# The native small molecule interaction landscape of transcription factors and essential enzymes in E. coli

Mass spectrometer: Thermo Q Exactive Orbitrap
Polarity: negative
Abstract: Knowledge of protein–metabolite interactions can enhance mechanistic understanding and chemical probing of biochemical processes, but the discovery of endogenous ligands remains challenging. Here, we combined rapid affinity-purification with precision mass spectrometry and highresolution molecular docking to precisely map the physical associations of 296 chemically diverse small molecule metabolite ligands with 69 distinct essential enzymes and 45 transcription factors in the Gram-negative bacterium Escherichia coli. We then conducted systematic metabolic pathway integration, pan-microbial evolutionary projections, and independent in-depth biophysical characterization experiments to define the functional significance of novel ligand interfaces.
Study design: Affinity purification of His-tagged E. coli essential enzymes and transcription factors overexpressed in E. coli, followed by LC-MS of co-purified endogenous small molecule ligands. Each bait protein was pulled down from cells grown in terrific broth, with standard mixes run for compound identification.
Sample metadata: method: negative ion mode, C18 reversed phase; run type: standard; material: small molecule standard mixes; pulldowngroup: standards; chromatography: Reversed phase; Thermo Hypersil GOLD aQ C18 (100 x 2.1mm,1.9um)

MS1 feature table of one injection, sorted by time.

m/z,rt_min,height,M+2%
287.114,2.18,9.3e3,-
257.910,2.18,9.2e3,-
194.904,2.18,7.8e3,-
477.176,2.20,1.3e5,-
585.045,2.20,1.0e5,-
539.039,2.20,7.5e4,-
363.077,2.20,6.8e4,-
393.104,2.20,6.7e4,-
385.095,2.20,6.2e4,-
523.060,2.20,4.6e4,-
493.033,2.20,4.2e4,-
445.058,2.20,4.0e4,-
668.997,2.20,2.9e4,-
559.045,2.20,2.7e4,-
444.960,2.20,2.2e4,-
399.052,2.20,2.2e4,-
293.034,2.20,2.2e4,-
284.991,2.20,2.1e4,-
385.150,2.20,2.1e4,-
244.997,2.20,2.1e4,-
524.935,2.20,2.1e4,-
486.919,2.20,2.0e4,-
236.991,2.20,1.9e4,-
484.923,2.20,1.8e4,-
237.025,2.20,1.6e4,-
674.848,2.20,1.5e4,-
468.946,2.20,1.3e4,-
640.860,2.20,1.2e4,-
344.996,2.20,1.1e4,-
272.966,2.20,1.1e4,-
742.823,2.20,1.1e4,-
362.953,2.20,1.1e4,-
414.932,2.20,1.0e4,-
628.842,2.20,9.0e3,-
194.997,2.20,8.8e3,-
301.035,2.20,8.7e3,-
287.077,2.22,2.9e4,-
494.858,2.22,1.3e4,-
502.861,2.22,1.3e4,-
409.876,2.22,1.1e4,-
386.954,2.22,9.3e3,-
508.856,2.22,8.6e3,-
182.045,2.24,3.5e4,-
606.771,2.24,2.6e4,-
524.833,2.24,1.7e4,-
456.841,2.24,1.4e4,-
610.783,2.24,1.4e4,-
404.915,2.24,1.3e4,-
291.906,2.24,1.1e4,-
522.818,2.24,1.0e4,-
266.069,2.24,1.0e4,-
382.874,2.24,9.6e3,-
494.806,2.24,9.5e3,-
182.945,2.24,9.0e3,-
376.866,2.25,4.5e4,-
261.124,2.25,4.4e4,-
538.795,2.25,2.1e4,-
482.840,2.25,1.7e4,-
402.916,2.25,1.7e4,-
272.959,2.25,1.4e4,-
444.821,2.25,1.4e4,-
150.953,2.25,1.0e4,-
368.912,2.25,9.8e3,-
199.133,2.25,6.9e3,-
480.824,2.27,2.7e4,-
492.790,2.27,2.1e4,-
540.811,2.27,2.1e4,-
488.831,2.27,1.9e4,-
388.884,2.27,1.3e4,-
400.826,2.27,1.3e4,-
626.758,2.27,1.2e4,-
526.777,2.27,1.2e4,-
447.845,2.27,1.1e4,-
425.847,2.27,1.1e4,-
528.773,2.27,9.7e3,-
210.900,2.27,9.5e3,-
405.119,2.27,8.5e3,-
362.905,2.29,7.5e4,-
382.858,2.29,3.8e4,-
391.901,2.29,2.5e4,-
384.855,2.29,2.2e4,-
620.805,2.29,2.2e4,-
249.927,2.29,2.2e4,-
374.921,2.29,2.0e4,-
378.863,2.29,1.9e4,-
282.892,2.29,1.9e4,-
608.788,2.29,1.7e4,-
622.748,2.29,1.6e4,-
424.843,2.29,1.6e4,-
648.800,2.29,1.5e4,-
250.913,2.29,1.4e4,-
638.778,2.29,1.4e4,-
210.904,2.29,1.4e4,-
398.843,2.29,1.3e4,-
471.820,2.29,1.2e4,-
228.931,2.29,1.1e4,-
292.930,2.29,1.1e4,-
458.819,2.29,1.1e4,-
169.437,2.29,9.9e3,-
259.013,2.29,9.3e3,-
